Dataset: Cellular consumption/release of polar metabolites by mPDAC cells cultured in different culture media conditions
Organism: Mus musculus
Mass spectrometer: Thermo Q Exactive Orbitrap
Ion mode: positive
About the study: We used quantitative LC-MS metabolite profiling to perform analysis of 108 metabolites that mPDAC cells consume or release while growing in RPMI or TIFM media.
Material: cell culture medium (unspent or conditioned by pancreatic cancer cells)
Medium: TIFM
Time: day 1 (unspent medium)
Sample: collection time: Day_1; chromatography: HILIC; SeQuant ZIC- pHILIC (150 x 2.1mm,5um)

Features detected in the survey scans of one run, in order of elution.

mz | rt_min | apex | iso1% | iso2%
614.191 | 8.20 | 2.1e5 | - | -
160.097 | 8.20 | 1.7e5 | - | -
526.101 | 8.20 | 1.4e5 | - | -
692.167 | 8.20 | 1.3e5 | - | -
433.242 | 8.20 | 1.2e5 | - | -
608.213 | 8.20 | 1.2e5 | - | -
287.143 | 8.20 | 1.2e5 | - | -
588.196 | 8.20 | 1.2e5 | - | -
120.066 | 8.20 | 9.8e4 | - | -
332.186 | 8.20 | 9.5e4 | - | -
223.108 | 8.22 | 7.5e5 | 10 | -
426.228 | 8.22 | 3.1e5 | - | -
250.052 | 8.22 | 2.8e5 | - | -
143.082 | 8.22 | 1.7e5 | - | -
183.079 | 8.22 | 1.6e5 | - | -
164.071 | 8.22 | 1.4e5 | - | -
230.140 | 8.22 | 1.3e5 | - | -
137.060 | 8.22 | 1.0e5 | - | -
222.113 | 8.22 | 8.9e4 | - | -
260.060 | 8.22 | 8.8e4 | - | -
252.145 | 8.22 | 8.1e4 | - | -
147.044 | 8.24 | 7.0e5 | 11 | -
291.169 | 8.24 | 5.4e5 | - | -
278.097 | 8.24 | 4.8e5 | - | -
258.053 | 8.24 | 3.5e5 | - | -
235.081 | 8.24 | 3.3e5 | - | -
527.098 | 8.24 | 2.7e5 | - | -
275.104 | 8.24 | 2.6e5 | - | -
393.170 | 8.24 | 2.6e5 | - | -
262.067 | 8.24 | 1.7e5 | - | -
180.086 | 8.24 | 8.7e4 | - | -
184.109 | 8.24 | 7.4e4 | - | -
123.044 | 8.26 | 6.0e5 | - | -
362.026 | 8.26 | 5.1e5 | - | -
180.083 | 8.26 | 2.7e5 | - | -
310.311 | 8.26 | 1.4e5 | - | -
495.137 | 8.26 | 1.3e5 | - | -
300.244 | 8.26 | 8.7e4 | - | -
225.124 | 8.26 | 7.3e4 | - | -
283.053 | 8.28 | 5.6e5 | - | -
226.046 | 8.28 | 2.4e5 | - | -
168.139 | 8.28 | 1.8e5 | - | -
184.086 | 8.28 | 1.5e5 | - | -
146.082 | 8.28 | 1.1e5 | - | -
104.075 | 8.28 | 1.1e5 | - | -
104.067 | 8.30 | 1.5e5 | - | -
405.201 | 8.30 | 1.0e5 | - | -
261.122 | 8.32 | 6.6e5 | - | -
305.177 | 8.32 | 5.0e5 | - | -
246.243 | 8.32 | 9.1e4 | - | -
250.140 | 8.34 | 2.7e5 | - | -
361.030 | 8.34 | 1.6e5 | - | -
267.119 | 8.36 | 4.1e5 | - | -
290.270 | 8.36 | 1.4e5 | - | -
327.184 | 8.38 | 4.7e5 | - | -
164.067 | 8.38 | 2.9e5 | - | -
85.028 | 8.38 | 2.3e5 | - | -
162.146 | 8.40 | 3.3e5 | - | -
159.493 | 8.42 | 5.8e5 | - | -
212.140 | 8.42 | 5.7e5 | - | -
148.097 | 8.42 | 4.7e5 | - | -
424.007 | 8.42 | 3.7e5 | - | -
221.040 | 8.42 | 2.5e5 | - | -
98.824 | 8.42 | 1.9e5 | - | -
221.126 | 8.44 | 8.2e5 | - | -
753.781 | 8.44 | 3.6e5 | - | -
129.066 | 8.44 | 3.4e5 | - | -
127.087 | 8.44 | 3.1e5 | - | -
92.482 | 8.44 | 3.0e5 | - | -
271.380 | 8.44 | 2.9e5 | - | -
149.337 | 8.44 | 2.9e5 | - | -
188.445 | 8.44 | 2.8e5 | - | -
245.197 | 8.44 | 2.5e5 | - | -
411.563 | 8.44 | 2.4e5 | - | -
119.328 | 8.44 | 2.3e5 | - | -
188.456 | 8.44 | 2.2e5 | - | -
85.261 | 8.44 | 2.2e5 | - | -
146.712 | 8.44 | 2.2e5 | - | -
89.217 | 8.44 | 2.2e5 | - | -
128.709 | 8.44 | 2.1e5 | - | -
99.431 | 8.44 | 2.1e5 | - | -
130.864 | 8.44 | 2.0e5 | - | -
312.402 | 8.44 | 2.0e5 | - | -
79.115 | 8.44 | 2.0e5 | - | -
81.563 | 8.44 | 2.0e5 | - | -
73.611 | 8.44 | 1.8e5 | - | -
90.458 | 8.44 | 1.8e5 | - | -
109.253 | 8.44 | 1.7e5 | - | -
637.982 | 8.46 | 6.2e5 | - | -
424.035 | 8.46 | 6.1e5 | - | -
159.436 | 8.46 | 5.0e5 | - | -
102.092 | 8.46 | 4.7e5 | - | -
335.035 | 8.46 | 4.4e5 | - | -
424.000 | 8.46 | 4.0e5 | - | -
315.159 | 8.46 | 3.8e5 | - | -
586.853 | 8.46 | 3.5e5 | - | -
301.951 | 8.46 | 3.1e5 | - | -
469.810 | 8.46 | 3.1e5 | - | -
197.556 | 8.46 | 2.8e5 | - | -
109.809 | 8.46 | 2.7e5 | - | -
232.649 | 8.46 | 2.4e5 | - | -
94.785 | 8.46 | 2.4e5 | - | -
152.945 | 8.46 | 2.2e5 | - | -
485.009 | 8.46 | 2.1e5 | - | -
638.339 | 8.46 | 2.0e5 | - | -
271.360 | 8.46 | 2.0e5 | - | -
102.889 | 8.46 | 2.0e5 | - | -
74.218 | 8.46 | 1.9e5 | - | -
88.778 | 8.46 | 1.9e5 | - | -
86.032 | 8.46 | 1.7e5 | - | -
121.251 | 8.46 | 1.7e5 | - | -
72.399 | 8.46 | 1.5e5 | - | -
73.918 | 8.46 | 1.3e5 | - | -
86.060 | 8.48 | 5.1e5 | - | -
159.554 | 8.48 | 4.5e5 | - | -
350.414 | 8.48 | 4.3e5 | - | -
211.765 | 8.48 | 3.3e5 | - | -
168.776 | 8.48 | 3.2e5 | - | -
287.220 | 8.48 | 3.0e5 | - | -
136.105 | 8.48 | 3.0e5 | - | -
165.626 | 8.48 | 2.9e5 | - | -
85.029 | 8.48 | 2.8e5 | - | -
97.533 | 8.48 | 2.7e5 | - | -
216.328 | 8.48 | 2.6e5 | - | -
115.618 | 8.48 | 2.6e5 | - | -
121.900 | 8.48 | 2.5e5 | - | -
113.241 | 8.48 | 2.4e5 | - | -
144.157 | 8.48 | 2.4e5 | - | -
119.963 | 8.48 | 2.4e5 | - | -
360.174 | 8.48 | 2.4e5 | - | -
86.420 | 8.48 | 2.4e5 | - | -
199.181 | 8.48 | 2.4e5 | - | -
106.000 | 8.48 | 2.2e5 | - | -
90.042 | 8.48 | 2.0e5 | - | -
75.486 | 8.48 | 1.9e5 | - | -
85.225 | 8.48 | 1.8e5 | - | -
74.540 | 8.48 | 1.8e5 | - | -
96.144 | 8.48 | 1.6e5 | - | -
71.510 | 8.48 | 1.3e5 | - | -
159.496 | 8.50 | 8.0e5 | - | -
169.136 | 8.50 | 7.2e5 | - | -
148.043 | 8.50 | 4.0e5 | - | -
250.890 | 8.50 | 3.4e5 | - | -
256.784 | 8.50 | 3.0e5 | - | -
279.101 | 8.50 | 2.8e5 | - | -
100.112 | 8.50 | 2.8e5 | - | -
264.962 | 8.50 | 2.8e5 | - | -
133.074 | 8.50 | 2.3e5 | - | -
103.039 | 8.50 | 2.3e5 | - | -
224.280 | 8.50 | 2.3e5 | - | -
107.608 | 8.50 | 2.3e5 | - | -
98.002 | 8.50 | 2.2e5 | - | -
74.241 | 8.50 | 2.2e5 | - | -
237.908 | 8.50 | 2.2e5 | - | -
437.017 | 8.50 | 2.0e5 | - | -
227.563 | 8.50 | 2.0e5 | - | -
541.364 | 8.50 | 2.0e5 | - | -
78.099 | 8.50 | 2.0e5 | - | -
123.886 | 8.50 | 1.8e5 | - | -
74.224 | 8.50 | 1.7e5 | - | -
523.462 | 8.51 | 4.0e5 | - | -
223.158 | 8.51 | 3.7e5 | - | -
294.445 | 8.51 | 3.4e5 | - | -
753.796 | 8.51 | 3.1e5 | - | -
192.272 | 8.51 | 2.6e5 | - | -
138.051 | 8.51 | 2.5e5 | - | -
158.611 | 8.51 | 2.3e5 | - | -
74.227 | 8.51 | 1.5e5 | - | -
384.158 | 8.53 | 3.3e5 | - | -
865.305 | 8.53 | 3.1e5 | - | -
163.054 | 8.53 | 2.4e5 | - | -
391.285 | 8.53 | 2.4e5 | - | -
74.852 | 8.53 | 1.8e5 | - | -
355.369 | 8.55 | 4.6e5 | - | -
240.176 | 8.55 | 2.6e5 | - | -
183.116 | 8.55 | 2.1e5 | - | -
386.133 | 8.57 | 3.1e5 | - | -
372.292 | 8.57 | 2.4e5 | - | -
175.108 | 8.57 | 2.2e5 | - | -
400.245 | 8.59 | 1.7e5 | - | -
168.139 | 8.59 | 1.7e5 | - | -
182.132 | 8.61 | 1.8e5 | - | -
158.093 | 8.61 | 1.3e5 | - | -
150.059 | 8.61 | 7.8e4 | - | -
320.606 | 8.61 | 7.2e4 | - | -
156.077 | 8.63 | 6.6e5 | - | -
448.195 | 8.63 | 4.2e5 | - | -
180.116 | 8.63 | 4.0e5 | - | -
400.888 | 8.63 | 2.0e5 | - | -
203.053 | 8.63 | 1.4e5 | - | -
230.140 | 8.63 | 1.3e5 | - | -
193.053 | 8.65 | 7.3e5 | - | -
180.160 | 8.65 | 2.3e5 | - | -
178.123 | 8.65 | 2.1e5 | - | -
165.114 | 8.65 | 1.9e5 | - | -
185.129 | 8.65 | 1.7e5 | - | -
330.171 | 8.65 | 1.7e5 | - | -
212.085 | 8.65 | 1.3e5 | - | -
285.225 | 8.65 | 1.2e5 | - | -
172.070 | 8.65 | 1.1e5 | - | -
